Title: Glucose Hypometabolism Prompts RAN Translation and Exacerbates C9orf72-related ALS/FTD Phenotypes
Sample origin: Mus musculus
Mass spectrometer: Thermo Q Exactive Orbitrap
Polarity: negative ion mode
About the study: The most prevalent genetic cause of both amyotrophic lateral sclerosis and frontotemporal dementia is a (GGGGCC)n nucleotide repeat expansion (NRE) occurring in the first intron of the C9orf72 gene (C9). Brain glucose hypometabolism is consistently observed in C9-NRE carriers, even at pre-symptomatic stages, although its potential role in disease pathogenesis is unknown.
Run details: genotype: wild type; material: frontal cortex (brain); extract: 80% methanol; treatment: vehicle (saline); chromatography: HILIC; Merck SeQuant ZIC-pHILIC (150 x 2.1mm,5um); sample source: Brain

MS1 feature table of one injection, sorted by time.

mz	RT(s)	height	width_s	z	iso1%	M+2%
322.078	569	2.2e4	13	-	-	-
127.051	571	3.1e5	5	-	-	-
130.100	571	2.6e5	10	-	-	-
445.157	571	2.6e4	11	-	-	-
187.097	572	2.5e5	11	1	14	-
322.089	572	8.8e4	17	-	-	-
125.900	572	8.1e4	12	-	-	-
89.028	572	6.8e4	10	-	-	-
310.125	572	4.9e4	22	-	-	-
115.076	572	4.1e4	38	-	-	-
101.061	572	3.8e4	37	-	-	-
351.163	572	2.5e4	5	-	-	-
166.038	573	2.8e5	13	-	-	-
297.108	573	1.2e5	12	-	-	-
168.035	573	1.1e5	11	-	-	-
220.093	573	9.5e4	11	-	-	-
154.087	573	6.2e4	114	-	-	-
299.105	573	4.7e4	10	-	-	-
127.897	573	4.7e4	11	-	-	-
559.246	573	3.6e4	8	-	-	-
414.182	573	3.3e4	6	-	-	-
690.315	573	2.7e4	8	-	-	-
138.031	573	2.7e4	33	-	-	-
359.099	573	2.6e4	10	-	-	-
253.130	574	3.5e5	11	1	14	-
916.478	574	1.3e5	10	1	42	-
89.037	574	1.3e5	14	-	-	-
293.997	574	1.2e5	18	-	-	-
226.050	574	1.2e5	16	-	-	-
262.128	574	1.1e5	10	-	-	-
299.087	574	8.5e4	23	-	-	-
341.149	574	7.7e4	19	-	-	-
321.105	574	6.7e4	16	-	-	-
279.035	574	5.2e4	11	-	-	-
118.918	574	4.6e4	16	-	-	-
228.064	574	4.6e4	14	-	-	-
208.993	574	2.6e4	7	-	-	-
202.083	574	2.5e4	6	-	-	-
211.039	575	1.8e5	12	-	-	-
211.083	575	1.5e5	11	-	-	-
248.071	575	1.0e5	13	-	-	-
97.028	575	8.3e4	14	-	-	-
130.071	575	7.6e4	11	-	-	-
273.120	575	7.1e4	12	-	-	-
151.051	575	5.1e4	30	-	-	-
190.072	575	4.0e4	14	-	-	-
427.146	575	3.6e4	10	-	-	-
133.033	575	2.3e4	5	-	-	-
130.102	577	2.7e5	12	-	-	-
88.062	577	1.6e5	16	-	-	-
171.139	577	4.2e4	34	-	-	-
88.031	577	3.5e4	13	-	-	-
284.110	577	2.9e4	12	-	-	-
168.066	577	2.4e4	30	-	-	-
119.054	578	2.3e5	5	-	-	-
122.025	578	1.5e5	13	-	-	-
215.114	578	9.2e4	13	-	-	-
228.039	578	7.6e4	20	-	-	-
297.046	578	6.3e4	12	-	-	-
301.067	578	4.1e4	8	-	-	-
88.045	578	3.7e4	12	-	-	-
115.015	578	3.0e4	31	-	-	-
295.995	578	2.8e4	12	-	-	-
152.044	579	1.5e5	30	-	-	-
304.027	579	1.2e5	28	-	-	-
359.150	579	6.4e4	10	-	-	-
238.050	579	5.5e4	13	-	-	-
182.045	579	2.8e4	25	-	-	-
110.036	580	2.5e5	24	1	11	-
378.104	580	5.6e4	12	-	-	-
128.046	580	4.9e4	28	-	-	-
86.025	580	4.3e4	52	-	-	-
100.012	580	3.4e4	24	-	-	-
98.036	580	3.3e4	18	-	-	-
113.061	580	3.3e4	25	-	-	-
238.108	580	3.1e4	17	-	-	-
208.039	580	3.1e4	7	-	-	-
149.024	580	2.5e4	33	-	-	-
228.081	581	2.4e5	13	-	-	-
125.047	581	9.3e4	61	-	-	-
113.048	581	7.5e4	38	-	-	-
96.020	581	5.2e4	18	-	-	-
249.120	581	5.1e4	12	-	-	-
142.014	581	3.6e4	19	-	-	-
168.030	581	3.5e4	56	-	-	-
172.025	581	3.3e4	52	-	-	-
158.910	581	3.0e4	30	-	-	-
807.391	581	2.9e4	16	-	-	-
250.144	581	2.9e4	59	-	-	-
139.999	581	2.7e4	80	-	-	-
125.018	583	3.4e5	13	-	-	-
108.020	583	3.1e5	14	-	-	-
161.056	583	1.4e5	11	-	-	-
118.084	583	9.6e4	6	-	-	-
545.252	583	7.4e4	22	-	-	-
676.321	583	7.3e4	18	-	-	-
169.007	583	4.0e4	12	-	-	-
97.004	583	2.9e4	27	-	-	-
150.019	583	2.7e4	25	-	-	-
326.109	583	2.6e4	13	-	-	-
169.061	583	2.6e4	10	-	-	-
189.040	584	3.2e5	11	1	7	-
214.039	584	1.5e5	13	-	-	-
119.048	584	9.1e4	12	-	-	-
302.054	584	8.9e4	12	-	-	-
358.135	584	7.4e4	12	-	-	-
72.993	584	7.3e4	96	-	-	-
318.012	584	6.8e4	8	-	-	-
290.088	584	6.1e4	12	-	-	-
170.043	584	5.6e4	8	-	-	-
162.041	584	5.0e4	15	-	-	-
88.044	584	4.6e4	25	-	-	-
112.015	584	3.9e4	92	-	-	-
184.028	584	3.8e4	10	-	-	-
215.092	584	3.8e4	16	-	-	-
232.093	584	3.4e4	11	-	-	-
112.012	584	2.9e4	28	-	-	-
127.076	584	2.4e4	18	-	-	-
185.045	584	2.3e4	18	-	-	-
328.078	585	2.2e5	13	1	17	-
85.029	585	2.1e5	57	-	-	-
298.114	585	2.1e5	10	-	-	-
72.009	585	1.9e5	11	-	-	-
436.164	585	1.3e5	12	-	-	-
212.023	585	1.1e5	8	-	-	-
237.124	585	9.0e4	45	-	-	-
283.068	585	8.1e4	11	-	-	-
300.001	585	6.9e4	8	-	-	-
132.868	585	6.4e4	13	-	-	-
152.035	585	4.4e4	102	-	-	-
188.067	585	4.4e4	11	-	-	-
179.035	585	4.3e4	116	-	-	-
327.104	585	3.9e4	10	-	-	-
98.007	585	3.5e4	11	-	-	-
112.048	585	3.5e4	22	-	-	-
230.067	585	2.9e4	11	-	-	-
406.902	585	2.7e4	21	-	-	-
698.303	585	2.5e4	8	-	-	-
141.980	586	2.1e5	10	-	-	-
226.012	586	1.5e5	74	-	-	-
346.089	586	1.4e5	15	-	-	-
187.108	586	9.8e4	12	-	-	-
242.016	586	9.1e4	8	-	-	-
83.014	586	7.2e4	14	-	-	-
155.059	586	7.2e4	10	-	-	-
305.062	586	4.7e4	8	-	-	-
188.020	586	4.6e4	36	-	-	-
176.056	586	4.4e4	18	-	-	-
262.056	586	3.9e4	7	-	-	-
201.077	586	3.2e4	30	-	-	-
215.033	586	2.9e4	6	-	-	-
112.020	586	2.7e4	24	-	-	-
256.236	586	2.7e4	42	-	-	-
161.035	586	2.3e4	22	-	-	-
271.102	587	1.9e5	11	1	10	-
293.015	587	1.2e5	10	1	21	-
307.113	587	1.1e5	12	-	-	-
294.013	587	9.5e4	10	-	-	-
200.053	587	5.8e4	13	-	-	-
309.131	587	5.5e4	10	-	-	-
305.011	587	5.5e4	15	-	-	-
259.091	587	4.8e4	10	-	-	-
277.104	587	3.9e4	12	-	-	-
276.018	587	3.6e4	18	-	-	-
100.040	587	3.0e4	19	-	-	-
345.105	587	2.9e4	13	-	-	-
335.066	587	2.8e4	7	-	-	-
280.067	587	2.8e4	8	-	-	-
159.041	587	2.6e4	8	-	-	-
589.216	587	2.3e4	6	-	-	-
334.125	587	2.2e4	5	-	-	-
328.027	589	2.3e5	15	1	17	19
122.976	589	1.2e5	31	-	-	-
193.023	589	6.4e4	28	-	-	-
323.072	589	5.7e4	12	-	-	-
313.949	589	3.2e4	7	-	-	-
424.153	589	3.0e4	7	-	-	-
87.020	589	2.7e4	93	-	-	-
324.057	589	2.6e4	7	-	-	-
124.051	589	2.6e4	19	-	-	-
235.953	590	2.6e5	18	-	-	-
135.024	590	1.3e5	7	-	-	-
135.071	590	9.3e4	11	-	-	-
295.102	590	4.4e4	11	-	-	-
233.978	590	3.1e4	15	-	-	-
237.950	590	2.8e4	9	-	-	-
236.953	590	2.6e4	13	-	-	-
163.003	590	2.1e4	29	-	-	-
239.003	591	2.8e5	12	-	-	-
309.994	591	1.2e5	11	1	22	-
238.007	591	7.3e4	11	-	-	-
313.930	591	6.7e4	13	-	-	-
365.036	591	6.4e4	19	-	-	-
125.899	591	5.7e4	21	-	-	-
369.993	591	5.1e4	13	-	-	-
189.077	591	5.1e4	35	-	-	-
223.082	591	4.7e4	16	-	-	-
144.077	591	3.8e4	12	-	-	-
128.073	591	2.5e4	30	-	-	-
309.046	592	3.2e5	10	1	11	-
334.991	592	3.1e5	11	1	13	8
316.980	592	2.2e5	12	1	13	-
326.072	592	8.5e4	10	1	25	-
279.052	592	8.3e4	7	-	-	-
310.991	592	8.0e4	11	-	-	-
140.986	592	7.9e4	22	-	-	-
315.984	592	5.3e4	12	-	-	-
335.042	592	5.2e4	10	-	-	-
147.020	592	4.8e4	29	-	-	-
271.067	592	4.7e4	6	-	-	-
166.054	592	4.5e4	21	-	-	-
365.116	592	4.1e4	12	-	-	-
258.920	592	3.4e4	19	-	-	-
236.065	592	3.4e4	11	-	-	-
202.083	592	3.4e4	11	-	-	-
194.996	592	3.0e4	9	-	-	-
129.030	592	2.6e4	11	-	-	-
191.010	592	2.4e4	18	-	-	-
152.071	592	2.4e4	24	-	-	-
386.972	593	2.1e5	10	1	17	11
122.025	593	1.4e5	19	-	-	-
333.995	593	9.4e4	10	-	-	-
147.946	593	6.0e4	30	-	-	-
394.958	593	4.3e4	11	-	-	-
160.061	593	4.3e4	15	-	-	-
398.094	593	3.4e4	5	-	-	-
223.020	593	3.1e4	11	-	-	-
234.047	593	2.9e4	6	-	-	-
276.931	593	2.9e4	12	-	-	-
281.051	593	2.7e4	6	-	-	-
130.998	593	2.6e4	46	-	-	-
284.267	593	2.4e4	12	-	-	-
109.029	593	2.3e4	17	-	-	-
99.006	595	2.1e5	23	-	-	-
376.136	595	5.3e4	10	-	-	-
174.992	595	3.9e4	24	-	-	-
108.045	595	2.8e4	96	-	-	-
321.046	595	2.6e4	9	-	-	-
232.979	596	2.8e5	16	-	-	-
192.023	596	2.5e5	66	-	-	-
437.069	596	2.1e5	9	1	15	-
419.008	596	1.5e5	7	-	-	-
390.981	596	9.9e4	17	-	-	-
364.984	596	9.7e4	11	-	-	-
154.018	596	9.6e4	10	-	-	-
381.031	596	9.4e4	13	-	-	-
232.924	596	9.1e4	12	-	-	-
496.985	596	8.1e4	7	-	-	-
154.947	596	8.1e4	13	-	-	-
174.954	596	7.1e4	16	-	-	-
281.977	596	7.0e4	9	-	-	-
320.092	596	6.7e4	11	-	-	-
215.993	596	5.8e4	18	-	-	-
435.054	596	4.1e4	6	-	-	-
150.056	596	2.9e4	69	-	-	-
336.898	596	2.8e4	13	-	-	-
144.006	596	2.6e4	21	-	-	-
256.991	596	2.5e4	23	-	-	-
209.934	596	2.4e4	12	-	-	-
234.975	596	2.3e4	7	-	-	-
383.046	597	2.2e5	15	1	14	-
208.934	597	2.2e5	17	-	-	-
194.905	597	1.6e5	12	-	-	-
161.009	597	1.5e5	18	-	-	-
401.057	597	1.4e5	12	-	-	-
136.991	597	1.3e5	117	-	-	-
108.012	597	1.3e5	11	-	-	-
173.957	597	1.1e5	16	-	-	-
137.986	597	1.1e5	41	-	-	-
182.996	597	1.0e5	19	-	-	-
210.931	597	8.3e4	17	-	-	-
191.067	597	8.0e4	13	-	-	-
216.087	597	7.7e4	10	-	-	-
442.961	597	7.1e4	9	-	-	-
300.039	597	6.6e4	17	-	-	-
382.995	597	6.2e4	10	-	-	-
140.071	597	5.7e4	30	-	-	-
167.013	597	5.5e4	8	-	-	-
243.062	597	4.3e4	12	-	-	-
98.967	597	4.2e4	29	-	-	-
215.056	597	3.6e4	32	-	-	-
139.007	597	3.4e4	18	-	-	-
440.946	597	3.0e4	5	-	-	-
218.030	597	3.0e4	27	-	-	-
272.883	597	2.8e4	9	-	-	-
195.906	597	2.7e4	11	-	-	-
298.113	598	1.4e5	6	-	-	-
120.012	598	7.7e4	25	-	-	-
397.004	598	6.9e4	5	-	-	-
306.076	598	6.8e4	29	-	-	-
320.062	598	6.2e4	24	-	-	-
179.014	598	5.4e4	24	-	-	-
202.072	598	5.0e4	8	-	-	-
265.020	598	3.9e4	16	-	-	-
134.865	598	3.1e4	22	-	-	-
127.076	598	2.6e4	7	-	-	-
149.045	600	1.2e5	10	-	-	-
166.018	600	1.1e5	33	-	-	-
320.026	600	1.0e5	8	-	-	-
226.039	600	7.3e4	11	-	-	-
89.027	600	6.7e4	8	-	-	-
300.131	600	6.2e4	6	-	-	-
345.023	600	6.0e4	5	-	-	-
218.078	600	5.6e4	8	-	-	-
116.928	600	3.4e4	17	-	-	-
213.026	600	3.2e4	16	-	-	-
179.045	600	2.4e4	13	-	-	-
152.996	601	1.3e5	11	-	-	-
365.135	601	1.2e5	13	-	-	-
375.949	601	1.2e5	5	-	-	-
460.109	601	1.1e5	5	-	-	-
245.114	601	1.0e5	11	-	-	-
299.969	601	1.0e5	6	-	-	-
191.056	601	7.2e4	16	-	-	-
329.086	601	4.6e4	5	-	-	-
182.032	601	4.1e4	5	-	-	-
487.177	601	4.1e4	7	-	-	-
140.046	601	3.7e4	31	-	-	-
336.105	602	1.6e5	8	-	-	-
372.970	602	9.7e4	12	-	-	-
298.971	602	9.2e4	6	-	-	-
279.076	602	8.3e4	8	-	-	-
188.104	602	6.8e4	6	-	-	-
159.066	602	6.3e4	82	-	-	-
275.088	602	6.0e4	8	-	-	-
401.129	602	5.1e4	8	-	-	-
88.988	602	4.8e4	27	-	-	-
272.007	602	4.2e4	9	-	-	-
341.108	602	2.9e4	10	-	-	-
371.974	602	2.8e4	7	-	-	-
294.993	603	3.3e5	33	-	-	-
79.957	603	2.0e5	4	-	-	-
466.123	603	1.2e5	7	-	-	-
174.088	603	9.9e4	10	-	-	-
401.945	603	8.8e4	6	-	-	-
286.977	603	8.2e4	8	-	-	-
243.038	603	7.0e4	8	-	-	-
113.036	603	4.9e4	44	-	-	-
490.149	603	4.6e4	5	-	-	-
171.020	603	4.6e4	29	-	-	-
127.897	603	3.7e4	17	-	-	-
89.028	603	3.5e4	7	-	-	-
211.001	604	2.4e5	9	-	-	-
257.078	604	1.4e5	8	-	-	-
101.072	604	1.4e5	11	-	-	-
293.997	604	8.5e4	7	-	-	-
771.061	604	7.9e4	14	-	-	-
161.056	604	7.4e4	11	-	-	-
106.979	604	2.5e4	5	-	-	-
187.061	606	8.4e4	9	-	-	-
308.032	606	6.1e4	9	-	-	-
102.052	606	5.9e4	13	-	-	-
808.118	606	5.8e4	14	-	-	-
169.087	606	5.4e4	30	-	-	-
141.030	606	5.2e4	35	-	-	-
131.071	606	5.2e4	54	-	-	-
356.149	606	5.0e4	8	-	-	-
124.197	606	4.7e4	6	-	-	-
403.555	607	3.2e5	15	2	33	-
125.035	607	2.9e5	13	-	-	-
125.900	607	9.2e4	18	-	-	-
121.039	607	7.0e4	20	-	-	-
173.082	607	6.3e4	13	-	-	-
188.056	607	6.1e4	13	-	-	-
191.015	607	3.7e4	9	-	-	-
205.071	608	2.7e5	11	-	-	-
163.024	608	1.8e5	12	-	-	-
307.067	608	1.3e5	9	-	-	-
181.038	608	1.0e5	11	-	-	-
144.823	608	9.4e4	9	-	-	-
112.053	608	7.7e4	12	-	-	-
175.061	608	6.7e4	15	-	-	-
118.918	608	6.2e4	14	-	-	-
293.039	608	5.3e4	7	-	-	-
214.048	608	4.2e4	11	-	-	-
84.045	610	3.2e5	11	-	-	-
145.052	610	2.6e5	12	-	-	-
114.936	610	1.5e5	150	-	-	-
106.981	610	1.1e5	7	-	-	-
128.007	610	1.1e5	14	-	-	-
811.586	610	1.1e5	7	1	81	-
125.998	610	1.0e5	12	-	-	-
103.053	610	9.0e4	8	-	-	-
396.018	610	8.0e4	12	-	-	-
937.598	610	7.9e4	12	-	-	-
300.019	610	4.4e4	26	-	-	-
128.072	610	3.5e4	14	-	-	-
81.953	610	2.6e4	15	-	-	-
93.972	610	2.2e4	11	-	-	-
250.020	611	3.4e5	13	-	-	-
646.047	611	1.2e5	9	-	-	-
503.043	611	3.9e4	7	-	-	-
97.040	611	3.9e4	19	-	-	-
875.593	611	3.5e4	13	-	-	-
628.059	611	2.8e4	7	-	-	-
521.032	613	2.0e5	21	-	-	-
145.050	613	1.2e5	63	-	-	-
290.088	613	9.2e4	7	-	-	-
102.083	613	8.5e4	7	-	-	-
334.044	613	7.9e4	8	-	-	-
